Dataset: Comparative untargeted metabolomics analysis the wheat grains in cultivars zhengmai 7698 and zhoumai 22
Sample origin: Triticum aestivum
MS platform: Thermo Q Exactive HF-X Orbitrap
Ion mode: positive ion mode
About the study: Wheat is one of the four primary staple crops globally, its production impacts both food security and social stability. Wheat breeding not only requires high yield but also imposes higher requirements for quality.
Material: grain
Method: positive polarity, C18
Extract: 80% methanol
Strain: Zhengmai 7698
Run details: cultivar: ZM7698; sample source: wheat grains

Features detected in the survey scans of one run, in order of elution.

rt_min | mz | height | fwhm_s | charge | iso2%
8.11 | 569.3451 | 3.6e6 | 5 | 1 | -
8.12 | 361.2348 | 2.1e7 | 5 | 1 | -
8.12 | 133.0346 | 1.7e7 | 201 | - | -
8.12 | 537.3384 | 7.3e6 | 4 | 1 | -
8.12 | 581.3657 | 4.2e6 | 4 | - | -
8.12 | 873.5154 | 3.9e6 | 16 | 1 | -
8.13 | 449.2873 | 2.2e7 | 4 | 1 | -
8.13 | 493.3131 | 1.4e7 | 5 | 1 | -
8.13 | 396.4563 | 6.7e6 | 5 | 1 | -
8.13 | 310.1690 | 3.3e6 | 5 | - | -
8.14 | 613.3868 | 4.9e6 | 18 | 1 | -
8.15 | 465.3913 | 6.1e6 | 37 | - | -
8.16 | 309.2400 | 5.6e6 | 11 | 1 | -
8.16 | 771.4074 | 5.5e6 | 5 | 1 | -
8.17 | 343.2144 | 5.1e6 | 4 | - | -
8.17 | 255.2319 | 4.8e6 | 4 | - | -
8.17 | 237.2213 | 3.6e6 | 5 | - | -
8.18 | 537.3559 | 1.7e7 | 5 | 1 | 6
8.18 | 307.2608 | 4.2e6 | 5 | - | -
8.19 | 477.3341 | 3.8e6 | 7 | - | -
8.20 | 293.2087 | 1.3e7 | 5 | - | -
8.20 | 325.1625 | 1.1e7 | 4 | 1 | -
8.20 | 583.3604 | 4.0e6 | 5 | 1 | -
8.21 | 298.2740 | 1.3e7 | 8 | 1 | -
8.21 | 358.1641 | 4.7e6 | 4 | 2 | -
8.21 | 353.2681 | 4.5e6 | 5 | - | -
8.22 | 280.2635 | 1.5e7 | 6 | 1 | -
8.22 | 315.1930 | 1.5e7 | 4 | 1 | -
8.22 | 336.2301 | 8.5e6 | 5 | - | -
8.22 | 133.0025 | 4.3e6 | 152 | - | -
8.23 | 322.2717 | 1.8e7 | 5 | 1 | -
8.23 | 439.3188 | 3.4e6 | 6 | - | -
8.24 | 214.2166 | 1.5e7 | 4 | 1 | -
8.24 | 236.1986 | 1.0e7 | 4 | 1 | -
8.24 | 267.1931 | 5.4e6 | 5 | - | -
8.24 | 420.2145 | 3.4e6 | 5 | - | -
8.25 | 397.2927 | 9.4e6 | 5 | 1 | -
8.25 | 393.3091 | 3.7e6 | 5 | - | -
8.26 | 364.2820 | 1.8e7 | 11 | 1 | -
8.26 | 276.2322 | 1.3e7 | 7 | 1 | -
